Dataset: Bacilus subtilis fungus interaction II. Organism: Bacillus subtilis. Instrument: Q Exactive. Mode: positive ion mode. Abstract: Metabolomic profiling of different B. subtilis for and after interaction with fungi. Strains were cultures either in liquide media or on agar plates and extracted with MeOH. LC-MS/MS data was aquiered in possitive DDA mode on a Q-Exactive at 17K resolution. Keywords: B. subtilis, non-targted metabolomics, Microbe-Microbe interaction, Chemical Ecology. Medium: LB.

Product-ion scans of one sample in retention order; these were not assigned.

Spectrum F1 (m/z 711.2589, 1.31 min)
Very strong (above 70% of base peak): 296.1237; 413.2034
Strong (30-70%): 139.0867; 167.0818; 199.1079; 227.1033; 321.1564; 344.1815; 478.1962
Medium (10-30%): 165.0661; 229.1183; 250.1205; 278.1129; 349.1520

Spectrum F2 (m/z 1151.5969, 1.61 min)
Very strong (above 70% of base peak): 235.1194
Strong (30-70%): 110.0715
Medium (10-30%): 155.0931; 166.0614; 217.1195; 249.0986; 266.1250; 314.1711; 363.1786; 1151.5957
Weak (below 10%): 207.1243; 248.1149; 276.1093; 628.2936

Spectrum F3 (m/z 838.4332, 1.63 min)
Very strong (above 70% of base peak): 235.1193
Strong (30-70%): 110.0715; 363.1781
Medium (10-30%): 155.0930; 166.0613; 249.0985; 266.1250; 573.3157; 838.4336
Weak (below 10%): 207.1244; 248.1143; 252.1462; 276.1089; 628.2957

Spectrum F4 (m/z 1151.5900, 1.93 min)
Very strong (above 70% of base peak): 235.1189
Strong (30-70%): 110.0713
Medium (10-30%): 155.0932; 166.0614; 217.1184; 245.1126; 249.0986; 266.1247; 314.1708; 363.1775
Weak (below 10%): 764.2025; 838.4412; 1101.5740; 1107.7327

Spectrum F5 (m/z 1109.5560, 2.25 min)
Very strong (above 70% of base peak): 314.1708
Strong (30-70%): 217.1185
Medium (10-30%): 229.1554; 427.2557; 617.3310
Weak (below 10%): 86.0966; 183.1498; 195.1132; 199.1075; 211.1442; 296.1589; 391.2330; 419.2303; 635.3382

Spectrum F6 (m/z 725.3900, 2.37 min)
Very strong (above 70% of base peak): 212.1032; 286.1759; 497.2722
Strong (30-70%): 183.1494; 211.1444
Medium (10-30%): 86.0966; 167.0816; 184.1084; 189.1237; 195.0766; 201.1234; 309.1554; 422.2403
Weak (below 10%): 394.2452

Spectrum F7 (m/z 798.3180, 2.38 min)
Very strong (above 70% of base peak): 798.3275
Medium (10-30%): 290.1471; 362.1338; 372.1517; 459.1860
Weak (below 10%): 129.1020; 183.1500; 212.1030; 230.1138; 275.1001; 397.1863; 441.1750; 614.2389; 711.2966

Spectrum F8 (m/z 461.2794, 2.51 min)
Very strong (above 70% of base peak): 461.2772
Medium (10-30%): 251.1341; 348.1899; 364.2217
Weak (below 10%): 110.0714; 138.0527; 154.0840; 178.1339; 223.1555; 233.1258; 246.1210; 318.2146; 346.1734; 364.1841

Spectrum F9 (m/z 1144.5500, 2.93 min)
Very strong (above 70% of base peak): 1144.5447
Strong (30-70%): 369.1883
Medium (10-30%): 484.2158; 523.2628
Weak (below 10%): 159.0513; 359.2101; 444.9895; 501.2515; 648.0007; 655.3198; 676.9980; 680.5852; 865.4550; 1007.5203

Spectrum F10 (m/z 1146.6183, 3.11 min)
Very strong (above 70% of base peak): 1146.6201
Medium (10-30%): 534.3048; 647.3914; 692.4152; 775.4470; 1047.5396
Weak (below 10%): 85.9252; 88.1044; 114.1202; 1082.2003

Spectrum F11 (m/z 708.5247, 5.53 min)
Very strong (above 70% of base peak): 495.2668
Strong (30-70%): 383.1413; 439.2038; 551.3292; 607.3926; 663.4552
Medium (10-30%): 167.9800; 327.0775; 341.2691; 401.2070
Weak (below 10%): 124.9376; 185.9900; 423.1890; 466.2312

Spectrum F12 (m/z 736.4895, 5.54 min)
Very strong (above 70% of base peak): 736.4878
Medium (10-30%): 124.9377; 167.9800; 401.2078
Weak (below 10%): 142.9481; 176.9926; 181.9954; 185.9907; 315.2268; 423.1901; 429.2388; 466.2326; 494.2656; 693.4451

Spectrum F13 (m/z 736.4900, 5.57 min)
Very strong (above 70% of base peak): 736.4879
Strong (30-70%): 167.9799
Medium (10-30%): 124.9376; 401.2071; 466.2317
Weak (below 10%): 176.9926; 185.9907; 226.0220; 287.1969; 315.2274; 423.1892; 429.2379; 451.2183; 693.4453

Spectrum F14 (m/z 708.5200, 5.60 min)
Very strong (above 70% of base peak): 495.2664
Strong (30-70%): 167.9798; 341.2693; 439.2039; 551.3296; 607.3917; 663.4543
Medium (10-30%): 383.1414; 401.2056; 466.2320
Weak (below 10%): 95.0856; 124.9378; 185.9909; 327.0790

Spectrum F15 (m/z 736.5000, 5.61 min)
Very strong (above 70% of base peak): 167.9798
Strong (30-70%): 124.9375; 401.2073
Medium (10-30%): 176.9924; 185.9902; 315.2269; 423.1898; 429.2365; 466.2330
Weak (below 10%): 142.9481; 287.1960; 451.2202; 494.2633; 693.4454

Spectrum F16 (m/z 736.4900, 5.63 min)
Very strong (above 70% of base peak): 736.4887
Medium (10-30%): 124.9376; 167.9799; 185.9907; 401.2056; 466.2292
Weak (below 10%): 176.9928; 287.1947; 315.2279; 423.1876; 429.2416; 451.2209; 494.2609; 693.4457

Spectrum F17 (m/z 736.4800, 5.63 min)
Very strong (above 70% of base peak): 736.4891
Strong (30-70%): 167.9798
Medium (10-30%): 124.9379; 185.9908; 401.2065; 423.1905
Weak (below 10%): 176.9930; 181.9955; 226.0237; 315.2290; 429.2401; 451.2223; 466.2324; 693.4495

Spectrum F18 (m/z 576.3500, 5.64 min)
Very strong (above 70% of base peak): 576.3495
Strong (30-70%): 237.1097; 248.1283; 266.1384
Medium (10-30%): 205.1230; 284.1488; 293.1715; 421.2567
Weak (below 10%): 161.1320; 165.0889; 263.1260; 279.1580; 435.2693; 535.3445

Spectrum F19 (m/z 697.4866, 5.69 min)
Very strong (above 70% of base peak): 697.4889
Medium (10-30%): 485.3351; 584.4042; 598.4193
Weak (below 10%): 86.0968; 372.2519; 439.3282; 455.3268; 471.3194; 538.3982; 552.4127; 554.3917; 568.4072; 667.4797

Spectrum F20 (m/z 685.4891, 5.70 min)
Very strong (above 70% of base peak): 685.4891
Medium (10-30%): 459.3199; 572.4045
Weak (below 10%): 279.1680; 346.2360; 360.2509; 413.3146; 427.3307; 429.3076; 473.3358; 526.3970; 542.3937; 586.4196; 655.4776

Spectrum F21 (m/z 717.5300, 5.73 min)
Very strong (above 70% of base peak): 195.0028
Strong (30-70%): 505.3094; 699.5033
Medium (10-30%): 113.0973; 380.2529; 475.3052; 604.3725; 604.6670; 618.3868; 623.6226; 653.2384; 659.4774; 687.4492; 701.6612

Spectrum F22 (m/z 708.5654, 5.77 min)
Very strong (above 70% of base peak): 86.0967; 217.1551
Strong (30-70%): 447.3576
Medium (10-30%): 185.1651; 213.1603; 419.3629; 564.4346
Weak (below 10%): 104.8566; 465.3668; 599.9304; 607.3906; 663.4954

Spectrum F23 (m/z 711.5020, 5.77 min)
Very strong (above 70% of base peak): 711.5048
Medium (10-30%): 499.3507; 612.4374
Weak (below 10%): 86.0966; 87.1000; 101.0870; 158.1168; 328.1849; 386.2666; 453.3469; 485.3382; 582.4233; 598.4166; 681.4958

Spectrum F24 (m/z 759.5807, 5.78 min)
Very strong (above 70% of base peak): 759.5765
Medium (10-30%): 195.0030; 647.4499
Weak (below 10%): 95.0857; 122.9210; 253.2452; 317.0646; 405.1890; 423.2008; 517.3146; 535.3245; 565.5189; 674.4943

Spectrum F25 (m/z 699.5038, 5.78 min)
Very strong (above 70% of base peak): 699.5046
Medium (10-30%): 473.3357; 487.3514; 586.4202
Weak (below 10%): 279.1684; 360.2514; 374.2675; 427.3299; 441.3461; 540.4146; 556.4100; 570.4257; 600.4360; 669.4940

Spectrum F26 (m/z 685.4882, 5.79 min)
Very strong (above 70% of base peak): 685.4904
Strong (30-70%): 586.4197
Medium (10-30%): 487.3515
Weak (below 10%): 265.1526; 374.2693; 441.3488; 457.3384; 459.3160; 473.3363; 540.4169; 556.4120; 572.4030; 646.2271; 655.4789

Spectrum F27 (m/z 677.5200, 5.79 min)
Very strong (above 70% of base peak): 86.0966
Medium (10-30%): 231.1707; 419.3639; 447.3588
Weak (below 10%): 110.0965; 127.1231; 132.1021; 155.1181; 185.1651; 186.1492; 199.1807; 213.1601; 227.1758; 465.3692

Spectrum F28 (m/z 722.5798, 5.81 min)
Very strong (above 70% of base peak): 86.0966
Strong (30-70%): 231.1706
Medium (10-30%): 419.3639; 447.3589
Weak (below 10%): 132.1022; 185.1650; 186.1487; 199.1816; 213.1603; 227.1758; 465.3716; 564.4355; 578.4562; 677.5165

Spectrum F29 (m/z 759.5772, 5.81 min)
Very strong (above 70% of base peak): 759.5764
Medium (10-30%): 535.3248; 647.4505
Weak (below 10%): 195.0031; 405.1896; 423.2010; 517.3151; 565.5172; 699.5038

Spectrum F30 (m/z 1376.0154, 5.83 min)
Very strong (above 70% of base peak): 699.5080
Medium (10-30%): 687.5041; 711.4999
Weak (below 10%): 245.1844; 390.1856; 637.7173; 933.1104; 1152.6685

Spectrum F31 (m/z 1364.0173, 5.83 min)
Very strong (above 70% of base peak): 687.5043; 699.5048
Medium (10-30%): 574.4180
Weak (below 10%): 461.3356; 600.4404; 713.5187

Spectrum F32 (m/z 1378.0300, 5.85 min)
Very strong (above 70% of base peak): 687.5054; 713.5206
Medium (10-30%): 461.3365; 574.4207; 600.4338
Weak (below 10%): 155.8622; 441.3450; 475.3472; 487.3511; 570.4190; 683.5123; 809.5662; 1093.8428; 1285.4410

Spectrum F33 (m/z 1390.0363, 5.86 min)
Very strong (above 70% of base peak): 699.5046; 713.5192
Medium (10-30%): 600.4385
Weak (below 10%): 123.1144; 487.3521; 534.1186; 536.4554; 570.4260; 669.4880; 1249.8710; 1292.3046

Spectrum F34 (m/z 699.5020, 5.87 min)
Very strong (above 70% of base peak): 699.5043
Medium (10-30%): 501.3659; 600.4360
Weak (below 10%): 265.1529; 364.2224; 388.2843; 441.3470; 455.3604; 487.3531; 554.4292; 556.4055; 570.4218; 586.4198; 669.4952

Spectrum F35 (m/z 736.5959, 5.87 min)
Very strong (above 70% of base peak): 86.0966
Strong (30-70%): 245.1862
Medium (10-30%): 199.1808; 227.1762; 419.3641; 447.3589
Weak (below 10%): 132.1018; 200.1651; 231.1705; 358.2702; 465.3707; 573.4437; 578.4529; 663.5440

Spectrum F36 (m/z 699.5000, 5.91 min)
Very strong (above 70% of base peak): 699.5052
Medium (10-30%): 487.3511; 600.4329
Weak (below 10%): 81.0481; 108.8785; 167.1004; 292.7223; 478.5458; 501.3719; 536.4897; 586.4189; 669.4907

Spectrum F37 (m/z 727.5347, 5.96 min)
Very strong (above 70% of base peak): 727.5353
Strong (30-70%): 501.3669; 614.4512
Medium (10-30%): 388.2830
Weak (below 10%): 154.0842; 279.1672; 321.1771; 392.2524; 455.3605; 471.3568; 568.4445; 584.4398; 697.5262

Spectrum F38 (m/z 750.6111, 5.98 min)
Very strong (above 70% of base peak): 86.0966
Strong (30-70%): 245.1860
Medium (10-30%): 199.1809; 433.3799; 461.3757
Weak (below 10%): 132.1023; 227.1756; 231.1705; 479.3876; 592.4722

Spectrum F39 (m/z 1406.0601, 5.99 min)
Very strong (above 70% of base peak): 701.5198; 727.5359
Medium (10-30%): 628.4680
Weak (below 10%): 443.3624; 469.3790; 489.3656; 515.3795; 584.4435; 588.4340; 598.4563; 602.4487; 614.4478; 1252.4182

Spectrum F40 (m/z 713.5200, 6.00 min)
Very strong (above 70% of base peak): 713.5217
Medium (10-30%): 487.3500; 600.4387; 614.4486
Weak (below 10%): 93.8792; 300.8142; 374.2713; 388.2838; 439.3008; 501.3687; 515.3853; 687.7745

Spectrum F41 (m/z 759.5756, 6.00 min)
Very strong (above 70% of base peak): 759.5756
Medium (10-30%): 195.0032; 647.4513
Weak (below 10%): 232.9718; 405.1927; 423.2008; 428.7103; 517.3150; 535.3242; 565.5173

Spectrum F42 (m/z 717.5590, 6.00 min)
Very strong (above 70% of base peak): 86.0966
Medium (10-30%): 231.1707; 459.3952; 487.3900
Weak (below 10%): 132.1022; 155.1183; 185.1651; 186.1490; 199.1808; 213.1600; 227.1757; 374.3061; 505.3997

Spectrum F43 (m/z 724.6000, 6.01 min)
Very strong (above 70% of base peak): 86.0966
Medium (10-30%): 217.1552; 231.1707; 421.3782; 435.3962; 724.6027
Weak (below 10%): 147.1013; 185.1650; 197.0934; 198.0730; 449.3728; 456.4069

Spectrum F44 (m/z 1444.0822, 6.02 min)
Very strong (above 70% of base peak): 727.5343; 739.5369
Medium (10-30%): 515.3815; 626.4533
Weak (below 10%): 133.9424; 168.1399; 527.3853; 614.4528; 628.4648; 640.4670

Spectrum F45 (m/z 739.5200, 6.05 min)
Very strong (above 70% of base peak): 86.0966
Medium (10-30%): 87.1000; 245.1863; 246.1886; 541.4003; 640.4662
Weak (below 10%): 199.1811; 422.3805; 428.3140; 450.3783; 527.3814; 610.4570; 626.4500; 709.5258

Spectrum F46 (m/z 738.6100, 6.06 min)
Very strong (above 70% of base peak): 86.0966
Strong (30-70%): 245.1862
Medium (10-30%): 199.1805; 227.1755; 421.3795; 449.3740; 580.4703
Weak (below 10%): 132.1020; 200.1651; 358.2711; 467.3831; 498.3652; 499.3684; 693.5500

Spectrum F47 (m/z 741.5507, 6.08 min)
Very strong (above 70% of base peak): 741.5515
Medium (10-30%): 515.3823; 628.4670
Weak (below 10%): 154.0840; 279.1685; 392.2529; 402.2992; 469.3772; 485.3704; 497.3695; 582.4630; 598.4562; 610.4546; 711.5403

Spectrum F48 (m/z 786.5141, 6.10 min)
Very strong (above 70% of base peak): 786.5128
Medium (10-30%): 300.1574; 346.1655; 726.4924
Weak (below 10%): 79.0119; 254.1546; 282.1466; 318.1692; 328.1547; 364.1773; 554.3486; 614.3677; 656.0859; 754.2327

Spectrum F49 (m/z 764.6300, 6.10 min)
Very strong (above 70% of base peak): 86.0966
Strong (30-70%): 245.1864
Medium (10-30%): 199.1807; 227.1754; 447.3930; 475.3891
Weak (below 10%): 132.1017; 284.7789; 455.2045; 493.3988; 525.3807; 606.4840; 617.4190; 641.6176

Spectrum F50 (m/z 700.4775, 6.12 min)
Very strong (above 70% of base peak): 700.4770
Medium (10-30%): 320.1496; 640.4545
Weak (below 10%): 120.9663; 164.0088; 228.1388; 246.1486; 256.1328; 274.1436; 292.1543; 302.1377; 416.2030; 528.3303; 588.3521

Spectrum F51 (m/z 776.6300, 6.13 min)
Very strong (above 70% of base peak): 86.0966
Strong (30-70%): 231.1700
Medium (10-30%): 473.4102; 501.4010; 708.4518
Weak (below 10%): 185.1644; 213.1589; 248.2781; 268.1824; 632.4905

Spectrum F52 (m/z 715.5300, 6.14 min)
Very strong (above 70% of base peak): 715.5359
Medium (10-30%): 120.9662; 164.0089; 489.3662; 503.3828; 602.4479; 685.5206
Weak (below 10%): 96.0865; 101.8843; 257.1463; 401.2121; 572.4429; 574.4852; 616.4611

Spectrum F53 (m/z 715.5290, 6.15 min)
Very strong (above 70% of base peak): 715.5337
Medium (10-30%): 120.9663; 164.0092; 602.4515
Weak (below 10%): 132.9235; 534.4774; 552.5069; 574.4915

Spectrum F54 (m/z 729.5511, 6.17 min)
Very strong (above 70% of base peak): 729.5513
Strong (30-70%): 616.4669
Medium (10-30%): 503.3823
Weak (below 10%): 154.0838; 279.1679; 390.2987; 392.2536; 457.3765; 473.3734; 485.3749; 570.4608; 586.4555; 699.5415

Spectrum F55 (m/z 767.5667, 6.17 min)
Very strong (above 70% of base peak): 767.5670
Strong (30-70%): 654.4827
Medium (10-30%): 541.3981
Weak (below 10%): 154.0838; 198.9752; 267.1676; 279.1674; 392.2523; 428.3140; 495.3928; 511.3858; 608.4764; 624.4725; 737.5571

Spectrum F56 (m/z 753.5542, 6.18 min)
Very strong (above 70% of base peak): 753.5599
Strong (30-70%): 654.4825
Medium (10-30%): 86.0967; 555.4145
Weak (below 10%): 87.0993; 198.9743; 432.7124; 442.3300; 509.4073; 541.4014; 608.4794; 624.4702; 640.4659; 723.5393

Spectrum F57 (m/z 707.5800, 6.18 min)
Very strong (above 70% of base peak): 86.0966
Medium (10-30%): 199.1809; 245.1871; 435.3994; 463.3911
Weak (below 10%): 104.9638; 114.1006; 151.9403; 200.1633; 227.1763; 382.7149; 430.8237; 447.4649; 594.4850

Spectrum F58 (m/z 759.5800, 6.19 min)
Very strong (above 70% of base peak): 195.0031; 759.5779
Medium (10-30%): 647.4478
Weak (below 10%): 95.0856; 119.1522; 123.9599; 176.9915; 303.3542; 313.9380; 328.8736; 423.1984; 501.5655; 535.3246; 565.5131

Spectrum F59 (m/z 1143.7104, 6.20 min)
Very strong (above 70% of base peak): 219.1748; 1143.7117
Medium (10-30%): 203.1435
Weak (below 10%): 163.1125; 865.5287

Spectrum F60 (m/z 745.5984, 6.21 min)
Very strong (above 70% of base peak): 86.0966
Medium (10-30%): 195.0032; 231.1706; 487.4261; 515.4213
Weak (below 10%): 185.1648; 199.1804; 227.1758; 245.1863; 532.4447

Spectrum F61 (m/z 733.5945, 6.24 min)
Very strong (above 70% of base peak): 86.0966
Medium (10-30%): 199.1812; 245.1860; 461.4102; 489.4059
Weak (below 10%): 132.1021; 200.1643; 227.1752; 673.4692

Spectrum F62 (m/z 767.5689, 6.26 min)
Very strong (above 70% of base peak): 767.5698
Medium (10-30%): 555.4155; 654.4830
Weak (below 10%): 198.9742; 442.3279; 509.4070; 638.4869; 668.4998; 737.5560

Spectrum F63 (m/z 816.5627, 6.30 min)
Very strong (above 70% of base peak): 816.5604
Strong (30-70%): 293.1721
Weak (below 10%): 129.0983; 160.1288; 270.1509; 316.1530; 362.1539; 390.2067; 445.3092; 644.4091; 756.5389

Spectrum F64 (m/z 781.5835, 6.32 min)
Very strong (above 70% of base peak): 781.5831
Medium (10-30%): 555.4143; 668.4981
Weak (below 10%): 198.9738; 267.1677; 279.1683; 392.2537; 442.3289; 509.4094; 525.4037; 622.4955; 638.4876; 751.5714

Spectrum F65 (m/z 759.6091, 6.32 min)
Very strong (above 70% of base peak): 86.0966
Medium (10-30%): 195.0032; 245.1865; 487.4266
Weak (below 10%): 110.0965; 132.1023; 199.1800; 200.1650; 227.1755; 515.4230

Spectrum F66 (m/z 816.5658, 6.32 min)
Very strong (above 70% of base peak): 816.5612
Medium (10-30%): 288.1596; 756.5359
Weak (below 10%): 91.9305; 98.9552; 242.1548; 270.1489; 316.1534; 362.1589; 532.2963; 607.7659

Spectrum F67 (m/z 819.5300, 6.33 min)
Very strong (above 70% of base peak): 819.5247
Medium (10-30%): 259.0963; 287.0919; 305.1019; 323.1124; 759.5002
Weak (below 10%): 125.9316; 199.0750; 213.0911; 231.1017; 241.0858; 277.1072; 331.3403; 703.4354

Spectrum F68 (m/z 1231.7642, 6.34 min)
Very strong (above 70% of base peak): 219.1749
Medium (10-30%): 369.2038; 1157.6938; 1198.7581
Weak (below 10%): 91.9310; 203.1429; 301.1772; 413.2334; 427.2451; 631.3915; 677.3766; 703.4130; 937.5657; 993.5852

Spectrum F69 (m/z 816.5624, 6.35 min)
Very strong (above 70% of base peak): 816.5609
Medium (10-30%): 756.5416
Weak (below 10%): 83.8694; 216.1271; 293.1733; 316.1530; 442.0601; 520.9567; 710.0009

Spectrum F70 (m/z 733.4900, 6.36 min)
Very strong (above 70% of base peak): 733.4869
Medium (10-30%): 235.0969; 621.3626
Weak (below 10%): 86.0967; 189.0915; 205.0862; 207.1017; 233.0813; 279.0862; 297.0967; 437.2228; 509.2412; 561.3333; 673.4658

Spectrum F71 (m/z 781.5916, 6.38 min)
Very strong (above 70% of base peak): 781.5880
Medium (10-30%): 198.9749; 555.4142; 668.4988
Weak (below 10%): 301.2348; 363.1457; 442.3336; 509.4102; 523.4363; 525.4065; 622.4944; 638.4924; 682.5178; 751.5810

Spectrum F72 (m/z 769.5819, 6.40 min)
Very strong (above 70% of base peak): 769.5825
Strong (30-70%): 656.4984
Medium (10-30%): 543.4133
Weak (below 10%): 154.0841; 279.1681; 392.2497; 430.3286; 497.4092; 513.4006; 610.4935; 626.4882; 739.5747

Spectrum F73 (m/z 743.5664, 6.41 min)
Very strong (above 70% of base peak): 743.5680
Medium (10-30%): 517.3984; 630.4829
Weak (below 10%): 114.9106; 279.1695; 404.3152; 471.3940; 487.3849; 494.4263; 519.5632; 600.4717; 661.7170; 713.5601; 732.6688

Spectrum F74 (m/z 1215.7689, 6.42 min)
Very strong (above 70% of base peak): 219.1750; 1215.7695
Medium (10-30%): 259.1689; 369.2041; 427.2470
Weak (below 10%): 203.1069; 214.9595; 301.1773; 341.0548; 640.2847; 808.0627; 946.3044; 1127.7220; 1129.9275

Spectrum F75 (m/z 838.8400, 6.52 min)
Very strong (above 70% of base peak): 226.9517
Strong (30-70%): 90.9768; 158.9643; 362.9287
Medium (10-30%): 430.9137
Weak (below 10%): 125.1016; 183.2228; 294.9380; 770.1669

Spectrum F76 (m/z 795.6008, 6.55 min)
Very strong (above 70% of base peak): 795.5997
Medium (10-30%): 198.9745; 583.4418; 682.5143; 696.5278
Weak (below 10%): 80.0206; 342.7048; 737.5457; 765.5874

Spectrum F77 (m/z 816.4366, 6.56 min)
Very strong (above 70% of base peak): 816.4386
Weak (below 10%): 259.1574; 262.9997; 317.7216; 345.3957; 736.3441; 789.7169

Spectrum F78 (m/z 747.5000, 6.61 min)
Very strong (above 70% of base peak): 251.0915; 747.5026
Strong (30-70%): 205.0860
Medium (10-30%): 233.0812; 269.1019
Weak (below 10%): 133.1012; 159.0809; 177.0914; 189.0919; 195.0019; 223.0965; 463.2301; 621.0287; 687.4805

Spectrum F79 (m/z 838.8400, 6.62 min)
Very strong (above 70% of base peak): 226.9519
Strong (30-70%): 90.9767; 158.9643
Medium (10-30%): 362.9276; 430.9126
Weak (below 10%): 206.2256; 226.0463; 294.9375; 458.3085

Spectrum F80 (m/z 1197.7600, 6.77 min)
Very strong (above 70% of base peak): 219.1746; 1197.7579
Strong (30-70%): 259.1690
Medium (10-30%): 203.1064
Weak (below 10%): 79.9471; 188.0839; 203.1436; 309.1042; 522.1792; 752.2779; 919.5765

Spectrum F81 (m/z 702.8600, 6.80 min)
Very strong (above 70% of base peak): 226.9520
Strong (30-70%): 158.9645
Medium (10-30%): 90.9766; 362.9269
Weak (below 10%): 294.9403

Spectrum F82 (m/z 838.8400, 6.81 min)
Very strong (above 70% of base peak): 226.9520
Strong (30-70%): 158.9643
Medium (10-30%): 90.9768; 362.9268; 430.9161
Weak (below 10%): 148.8975; 294.9400; 378.8729; 432.8096; 547.6445; 643.8872; 814.1104

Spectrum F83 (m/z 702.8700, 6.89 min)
Very strong (above 70% of base peak): 226.9518
Strong (30-70%): 90.9767; 158.9642
Medium (10-30%): 362.9265
Weak (below 10%): 224.9988; 225.1557; 294.9399; 430.9143

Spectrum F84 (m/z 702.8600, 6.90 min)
Very strong (above 70% of base peak): 226.9519
Strong (30-70%): 90.9768; 158.9645
Medium (10-30%): 362.9274
Weak (below 10%): 141.8855; 210.7690; 430.9100

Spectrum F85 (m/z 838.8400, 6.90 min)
Very strong (above 70% of base peak): 226.9520
Strong (30-70%): 158.9642; 362.9279
Medium (10-30%): 90.9769; 430.9147
Weak (below 10%): 458.2607; 533.5381

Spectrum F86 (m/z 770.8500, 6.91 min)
Very strong (above 70% of base peak): 226.9521
Strong (30-70%): 90.9767; 158.9642
Medium (10-30%): 362.9275
Weak (below 10%): 365.3087; 430.9150; 524.0897

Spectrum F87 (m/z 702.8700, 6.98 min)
Very strong (above 70% of base peak): 226.9519
Strong (30-70%): 90.9767; 158.9643
Medium (10-30%): 362.9270
Weak (below 10%): 294.9370; 430.9142

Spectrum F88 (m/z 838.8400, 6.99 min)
Very strong (above 70% of base peak): 226.9519
Strong (30-70%): 158.9643
Medium (10-30%): 90.9767; 362.9257; 430.9149
Weak (below 10%): 172.9203; 187.2312; 282.7969; 329.2078; 461.4634; 712.4573

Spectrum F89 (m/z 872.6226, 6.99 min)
Very strong (above 70% of base peak): 872.6237
Medium (10-30%): 736.4875; 812.5990
Weak (below 10%): 226.9526; 270.1487; 362.1599; 700.4672; 702.7144; 716.2796; 827.5731

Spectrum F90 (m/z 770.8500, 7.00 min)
Very strong (above 70% of base peak): 226.9520
Strong (30-70%): 90.9767; 158.9643
Medium (10-30%): 362.9275
Weak (below 10%): 430.9128; 729.4899

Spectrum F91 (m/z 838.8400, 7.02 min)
Very strong (above 70% of base peak): 226.9520
Strong (30-70%): 158.9642
Medium (10-30%): 90.9768; 362.9273; 430.9135
Weak (below 10%): 294.9403
